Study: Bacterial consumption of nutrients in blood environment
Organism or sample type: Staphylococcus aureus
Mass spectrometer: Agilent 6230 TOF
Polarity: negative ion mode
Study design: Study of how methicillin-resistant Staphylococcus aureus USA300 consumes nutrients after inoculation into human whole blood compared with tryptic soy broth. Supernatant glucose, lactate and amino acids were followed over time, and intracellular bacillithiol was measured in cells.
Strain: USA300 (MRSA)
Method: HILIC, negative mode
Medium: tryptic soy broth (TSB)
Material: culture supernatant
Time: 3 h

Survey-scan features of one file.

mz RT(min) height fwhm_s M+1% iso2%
237.984 0.75 9.6e5 6 9 10
188.987 0.75 2.8e5 5 7 -
217.016 0.75 1.9e5 5 - -
203.001 0.75 1.8e5 5 10 -
112.937 0.75 1.6e5 7 - -
187.006 0.77 7.4e5 6 9 -
305.068 0.78 2.0e5 6 16 -
254.963 0.78 7.6e4 7 - -
269.978 0.78 7.5e4 7 - -
126.952 0.80 1.5e6 9 3 10
605.121 0.80 1.2e5 8 30 16
124.982 0.80 1.2e5 8 - -
1047.954 0.80 9.5e4 10 23 14
170.942 0.80 5.6e4 9 - -
303.963 0.82 1.1e5 8 12 18
271.989 0.83 1.2e6 9 10 11
78.918 0.83 6.1e5 8 - -
178.840 0.83 2.2e5 6 11 93
124.923 0.83 2.0e5 9 3 106
241.980 0.83 1.3e5 8 - -
325.954 0.83 9.6e4 9 - -
80.916 0.85 5.9e5 8 - -
227.976 0.85 3.8e5 15 - -
257.973 0.85 3.7e5 9 8 -
222.763 0.85 1.1e5 11 - -
224.761 0.85 8.4e4 11 - -
206.995 0.87 1.7e5 17 9 8
302.000 0.87 1.3e5 11 12 -
485.281 0.87 1.2e5 7 34 6
311.000 0.88 8.4e4 19 - -
362.021 1.00 9.2e4 19 - -
173.008 1.02 4.7e6 9 7 -
129.018 1.02 3.2e5 9 6 1
115.002 1.02 1.7e5 5 5 -
85.029 1.02 1.5e5 9 5 -
250.143 1.02 9.1e4 4 - -
209.807 1.02 5.8e4 6 - -
174.838 1.03 1.6e5 8 - -
169.833 1.03 5.7e4 7 - -
237.984 1.05 6.8e5 15 - -
329.151 1.05 1.7e5 5 - -
197.807 1.05 1.6e5 21 - -
354.182 1.05 5.5e4 5 - -
199.806 1.07 8.3e4 22 - -
292.166 1.07 8.3e4 5 - -
410.220 1.07 7.5e4 4 - -
189.074 1.07 6.0e4 9 - -
349.152 1.08 6.3e4 4 - -
165.018 1.10 2.1e5 6 - -
200.092 1.10 2.1e5 5 - -
236.069 1.10 1.7e5 3 - -
357.165 1.10 1.6e5 4 - -
314.114 1.10 1.1e5 4 - -
335.136 1.10 7.9e4 4 - -
288.107 1.10 6.6e4 5 - -
165.054 1.12 1.2e6 5 11 -
201.031 1.12 1.0e6 5 12 36
258.097 1.12 2.7e5 5 15 -
535.109 1.12 1.6e5 4 30 -
343.150 1.12 1.2e5 4 - -
270.090 1.12 9.7e4 4 - -
157.009 1.12 8.2e4 6 - -
294.075 1.12 7.8e4 4 - -
230.098 1.12 6.7e4 6 - -
244.081 1.13 4.3e5 5 - -
565.120 1.13 1.9e5 4 30 -
281.066 1.13 1.5e5 4 - -
280.059 1.13 1.2e5 5 - -
329.136 1.13 9.6e4 4 - -
290.044 1.13 6.1e4 4 - -
282.063 1.13 5.8e4 3 - -
373.124 1.15 2.6e5 4 20 11
167.047 1.15 2.4e5 4 - -
131.070 1.15 2.2e5 4 - -
135.970 1.15 2.0e5 15 - -
595.130 1.15 1.7e5 4 - -
150.979 1.15 1.2e5 4 - -
268.093 1.15 9.5e4 5 - -
138.970 1.15 9.0e4 8 - -
169.043 1.15 8.3e4 4 - -
387.141 1.15 6.2e4 4 - -
315.119 1.17 2.0e6 4 16 -
145.013 1.17 6.6e5 5 6 -
175.024 1.17 5.4e5 6 8 -
631.246 1.17 1.5e5 4 - -
87.008 1.17 1.3e5 12 - -
140.996 1.17 1.2e5 5 - -
168.980 1.17 1.2e5 15 - -
187.023 1.17 1.2e5 4 - -
189.004 1.17 1.0e5 4 - -
181.049 1.17 9.6e4 6 - -
105.017 1.17 8.6e4 5 - -
103.003 1.18 3.1e6 5 4 -
117.019 1.18 1.3e6 4 5 -
59.014 1.18 5.7e5 5 - -
216.051 1.18 2.2e5 5 - -
516.183 1.18 1.9e5 4 - -
238.986 1.18 1.2e5 16 - -
355.066 1.18 1.1e5 4 - -
205.034 1.18 9.9e4 5 - -
73.029 1.18 6.3e4 4 - -
313.055 1.18 6.2e4 4 - -
161.045 1.20 1.4e5 9 6 12
359.061 1.20 1.0e5 4 16 -
405.028 1.22 2.3e5 4 - -
191.018 1.23 2.1e7 10 8 2
111.008 1.23 1.6e5 10 7 -
504.148 1.23 9.3e4 13 29 -
389.073 1.23 6.5e4 5 - -
416.130 1.25 6.1e5 18 19 -
347.144 1.25 7.1e4 12 - -
608.158 1.25 6.3e4 5 27 -
133.013 1.27 1.5e6 9 5 -
179.055 1.27 1.1e6 7 8 2
646.256 1.27 1.4e5 4 35 -
203.017 1.27 9.4e4 8 - -
207.003 1.27 5.9e4 7 - -
115.000 1.27 5.7e4 6 - -
89.024 1.28 6.3e6 7 4 -
125.000 1.28 4.2e6 7 4 33
133.046 1.28 7.1e5 6 6 -
135.029 1.28 7.0e5 9 5 2
134.864 1.28 4.8e5 5 - -
132.867 1.28 4.3e5 5 - -
177.039 1.28 2.0e5 10 9 -
147.029 1.28 1.2e5 11 8 -
1108.044 1.28 1.1e5 8 27 7
147.062 1.28 9.4e4 7 10 -
213.015 1.28 6.5e4 8 - -
243.967 1.30 1.1e5 9 18 -
105.018 1.30 1.1e5 11 - -
189.046 1.30 7.3e4 9 - -
187.041 1.32 3.1e6 6 - -
186.044 1.32 8.0e5 7 - -
119.034 1.32 5.7e5 9 5 1
188.048 1.32 2.7e5 7 - -
218.066 1.32 1.6e5 7 - -
248.075 1.37 1.0e5 15 - -
514.108 1.45 6.2e4 11 - -
646.258 1.50 2.3e5 5 33 13
419.067 1.50 2.2e5 8 15 -
282.074 1.50 1.3e5 6 17 -
215.065 1.50 1.1e5 6 - -
433.086 1.50 6.9e4 9 - -
369.044 1.50 6.8e4 7 - -
254.078 1.50 6.4e4 13 - -
271.990 1.52 2.3e5 7 - -
311.079 1.52 1.7e5 4 - -
590.226 1.52 6.0e4 4 - -
355.064 1.53 1.3e6 4 16 -
277.095 1.53 9.0e5 4 - -
443.176 1.53 3.8e5 5 25 -
454.131 1.53 3.7e5 4 - -
376.162 1.53 2.0e5 4 - -
404.146 1.53 1.8e5 3 30 -
238.985 1.53 1.1e5 14 - -
550.224 1.53 9.0e4 4 - -
199.968 1.53 7.5e4 8 - -
541.158 1.53 7.4e4 5 - -
112.936 1.55 3.0e6 9 - -
370.161 1.55 2.9e6 4 20 -
483.245 1.55 1.6e6 3 27 -
469.230 1.55 1.5e6 4 26 -
241.118 1.55 5.5e5 4 14 -
339.095 1.55 4.4e5 4 15 -
166.965 1.55 3.7e5 7 5 -
582.313 1.55 3.4e5 3 - -
114.933 1.55 3.0e5 9 - -
168.980 1.55 2.0e5 7 - -
174.039 1.55 1.5e5 10 - -
144.029 1.55 9.8e4 6 - -
184.975 1.55 9.1e4 6 - -
377.157 1.55 8.6e4 7 - -
420.143 1.55 6.3e4 5 - -
113.936 1.55 5.9e4 9 - -
257.077 1.57 7.1e6 5 13 6
128.034 1.57 5.9e6 5 6 1
164.011 1.57 2.9e6 8 - -
356.146 1.57 2.8e6 4 20 4
209.029 1.57 2.8e6 10 8 2
226.011 1.57 1.6e6 6 - -
166.008 1.57 9.8e5 8 - -
388.118 1.57 6.4e5 4 - -
223.044 1.57 4.0e5 14 - -
165.018 1.57 2.0e5 6 - -
242.025 1.57 1.6e5 4 - -
275.088 1.57 1.5e5 13 - -
167.006 1.57 1.0e5 5 - -
473.156 1.57 7.5e4 7 34 -
213.007 1.57 7.1e4 10 - -
476.153 1.57 6.8e4 19 - -
441.200 1.57 5.6e4 4 - -
136.989 1.57 5.5e4 9 - -
455.214 1.58 2.2e6 4 24 -
487.186 1.58 1.0e6 4 26 10
227.102 1.58 7.8e5 4 13 -
499.203 1.58 3.5e5 6 26 -
373.022 1.58 2.9e5 5 - -
295.051 1.58 2.4e5 5 - -
146.044 1.58 1.7e5 6 - -
